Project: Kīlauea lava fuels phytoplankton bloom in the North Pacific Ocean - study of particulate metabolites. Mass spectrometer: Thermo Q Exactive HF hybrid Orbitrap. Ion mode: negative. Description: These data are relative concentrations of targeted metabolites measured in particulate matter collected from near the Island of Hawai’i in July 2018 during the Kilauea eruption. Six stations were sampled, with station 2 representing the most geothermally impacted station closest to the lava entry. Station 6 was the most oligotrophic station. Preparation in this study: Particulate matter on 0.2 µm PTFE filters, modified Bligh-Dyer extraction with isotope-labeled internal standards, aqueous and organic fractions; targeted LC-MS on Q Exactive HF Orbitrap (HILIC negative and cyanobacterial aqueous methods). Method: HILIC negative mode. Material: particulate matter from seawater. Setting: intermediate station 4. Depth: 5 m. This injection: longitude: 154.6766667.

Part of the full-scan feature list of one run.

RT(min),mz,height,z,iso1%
13.80,133.013,1.0e6,-,-
13.81,103.003,4.0e5,-,-
13.90,114.935,3.7e5,-,-
13.95,123.901,9.2e5,-,-
13.95,61.002,4.0e5,-,-
14.07,123.901,8.7e5,-,-
14.12,76.990,9.1e5,-,-
14.12,60.983,6.2e5,-,-
14.13,106.040,7.1e5,-,-
14.13,148.961,5.6e5,-,-
14.13,107.035,4.0e5,-,-
14.17,190.974,4.6e5,-,-
14.18,134.981,3.8e5,-,-
14.21,132.983,1.4e6,-,-
14.23,60.983,5.7e5,-,-
14.24,90.970,2.5e6,-,-
14.24,61.115,3.6e5,-,-
14.35,135.944,4.0e5,-,-
14.37,116.927,4.1e5,-,-
14.38,74.993,5.7e6,-,-
14.40,367.036,3.7e5,-,-
14.43,61.115,4.1e5,-,-
14.44,337.906,1.1e6,-,-
14.46,171.991,3.2e6,-,-
14.46,123.901,1.0e6,-,-
14.50,96.941,2.3e6,-,-
14.50,96.870,6.2e5,-,-
14.52,330.842,1.1e7,-,-
14.52,140.976,2.4e6,-,-
14.52,532.769,2.0e6,1,37
14.52,95.983,1.8e6,-,-
14.52,332.838,1.6e6,-,-
14.52,227.720,6.9e5,-,-
14.52,331.841,4.7e5,-,-
14.53,96.959,2.1e9,1,0
14.53,194.927,3.1e8,1,0
14.53,314.865,5.2e7,1,16
14.53,79.956,1.9e7,-,-
14.53,176.916,5.3e6,-,-
14.53,195.926,4.7e6,-,-
14.53,318.857,1.2e6,-,-
14.53,510.800,6.4e5,-,-
14.53,178.912,6.4e5,-,-
14.53,334.835,4.0e5,-,-
14.55,97.958,1.6e7,-,-
14.55,292.895,1.7e6,-,-
14.55,95.951,8.1e5,-,-
14.55,107.944,6.4e5,-,-
14.55,198.927,5.2e5,-,-
14.56,216.909,1.7e6,-,-
14.56,96.714,1.5e6,-,-
14.56,548.747,1.0e6,-,-
14.56,96.909,9.3e5,-,-
14.56,111.946,4.8e5,-,-
14.56,505.856,4.4e5,-,-
14.56,213.073,3.6e5,-,-
14.58,197.922,5.3e5,-,-
14.59,96.714,2.2e6,-,-
14.59,412.832,1.3e6,-,-
14.59,534.766,1.2e6,-,-
14.59,255.233,4.5e5,-,-
14.61,81.952,1.3e6,-,-
14.61,198.919,8.1e5,-,-
14.61,100.959,7.9e5,-,-
14.61,428.809,4.6e5,-,-
14.62,174.937,2.3e6,-,-
14.62,96.888,8.9e5,-,-
14.64,97.029,8.9e5,-,-
14.65,560.876,5.7e5,-,-
14.67,227.723,5.4e5,-,-
14.67,60.869,3.9e5,-,-
14.68,97.958,1.3e7,-,-
14.68,97.205,2.2e6,-,-
14.68,96.714,2.1e6,-,-
14.68,125.899,4.8e5,-,-
14.70,236.884,7.3e5,-,-
14.70,114.935,4.3e5,-,-
14.70,100.954,3.8e5,-,-
14.71,96.976,1.7e6,-,-
14.71,61.115,5.1e5,-,-
14.73,262.902,6.1e5,-,-
14.73,226.054,4.6e5,-,-
14.76,96.714,1.4e6,-,-
14.80,97.047,4.3e5,-,-
14.83,216.897,6.1e6,-,-
14.83,232.874,1.5e6,-,-
14.83,434.801,6.2e5,-,-
14.85,218.894,1.3e6,-,-
14.86,96.714,1.1e6,-,-
14.88,97.030,4.3e5,-,-
14.93,217.897,9.1e5,-,-
14.93,139.006,3.7e5,-,-
14.96,96.941,1.2e6,-,-
14.96,60.983,6.6e5,-,-
14.97,336.834,4.0e5,-,-
14.99,97.009,3.7e5,-,-
15.02,154.905,4.3e5,-,-
15.03,60.992,4.1e8,1,1
15.03,136.939,7.7e6,1,14
15.03,118.941,5.3e5,-,-
15.05,164.934,8.3e5,-,-
15.05,96.714,4.6e5,-,-
15.05,125.899,4.1e5,-,-
15.06,152.917,1.9e6,-,-
15.08,90.970,1.3e6,-,-
15.08,283.265,3.7e5,-,-
15.10,60.008,1.4e6,-,-
15.11,103.998,4.3e5,-,-
15.17,346.872,5.7e5,-,-
15.19,76.969,4.8e5,-,-
15.22,61.001,6.9e5,-,-
15.32,138.937,4.5e5,-,-
15.32,60.869,4.3e5,-,-
15.32,61.002,4.2e5,-,-
15.38,348.870,3.8e5,-,-
15.50,106.040,6.8e5,-,-
15.52,339.904,5.9e5,-,-
15.53,214.071,2.4e6,-,-
15.58,212.075,5.4e7,1,11
15.67,60.983,6.1e5,-,-
15.70,61.115,4.6e5,-,-
15.70,60.869,3.9e5,-,-
15.73,96.969,3.8e5,-,-
15.81,61.115,3.6e5,-,-
15.86,136.939,1.6e6,-,-
15.87,132.983,8.7e5,-,-
15.89,106.040,5.6e5,-,-
15.94,240.871,4.6e5,-,-
16.00,61.115,3.7e5,-,-
16.01,106.040,6.8e5,-,-
16.06,61.115,3.9e5,-,-
16.06,60.869,3.8e5,-,-
16.08,60.983,6.1e5,-,-
16.17,106.040,8.2e5,-,-
16.18,132.983,9.5e5,-,-
16.22,60.983,6.0e5,-,-
16.37,60.983,6.0e5,-,-
16.42,106.040,1.0e6,-,-
16.42,194.905,8.8e5,-,-
16.42,61.115,4.2e5,-,-
16.42,60.869,4.1e5,-,-
16.44,132.983,9.7e5,-,-
16.53,107.035,3.6e5,-,-
16.54,61.001,5.2e5,-,-
16.56,132.983,1.0e6,-,-
16.56,60.983,6.9e5,-,-
16.61,117.928,5.2e5,-,-
16.64,132.983,1.0e6,-,-
16.65,116.927,4.5e6,-,-
16.73,132.983,1.1e6,-,-
16.78,106.040,4.9e5,-,-
16.84,94.979,1.8e6,-,-
16.92,60.869,3.7e5,-,-
16.92,114.935,3.6e5,-,-
16.93,132.983,1.2e6,-,-
17.04,106.040,8.6e5,-,-
17.04,107.035,3.9e5,-,-
17.04,61.115,3.8e5,-,-
17.12,114.935,4.0e5,-,-
17.15,132.983,1.1e6,-,-
17.18,60.983,5.9e5,-,-
17.24,106.040,1.7e6,-,-
17.24,83.024,6.7e5,-,-
17.24,109.040,5.6e5,-,-
17.24,107.035,4.5e5,-,-
17.30,132.983,1.1e6,-,-
17.35,209.009,4.8e5,-,-
17.40,102.988,6.2e5,-,-
17.40,134.894,3.7e5,-,-
17.41,194.905,1.5e6,-,-
17.41,60.869,4.3e5,-,-
17.43,116.927,7.6e6,-,-
17.43,106.040,8.3e5,-,-
17.43,60.983,3.9e5,-,-
17.43,83.024,3.7e5,-,-
17.43,109.040,3.7e5,-,-
17.46,117.928,8.7e5,1,13
17.46,99.925,5.2e5,-,-
17.47,60.983,6.6e5,-,-
17.47,114.933,4.2e5,-,-
17.72,60.983,6.8e5,-,-
17.80,106.040,1.4e6,-,-
17.80,148.961,6.5e5,-,-
17.80,107.035,4.8e5,-,-
17.83,60.983,6.9e5,-,-
17.85,80.964,5.5e5,-,-
17.86,61.001,5.1e5,-,-
17.92,114.935,3.8e5,-,-
17.95,109.040,5.2e5,-,-
17.97,60.983,6.4e5,-,-
17.98,61.001,3.7e5,-,-
18.05,132.983,1.3e6,-,-
18.09,106.040,1.8e6,-,-
18.09,107.035,7.9e5,-,-
18.09,83.024,6.9e5,-,-
18.09,109.040,6.9e5,-,-
18.09,65.013,4.5e5,-,-
18.14,61.115,4.8e5,-,-
18.14,60.869,4.5e5,-,-
18.15,60.983,6.3e5,-,-
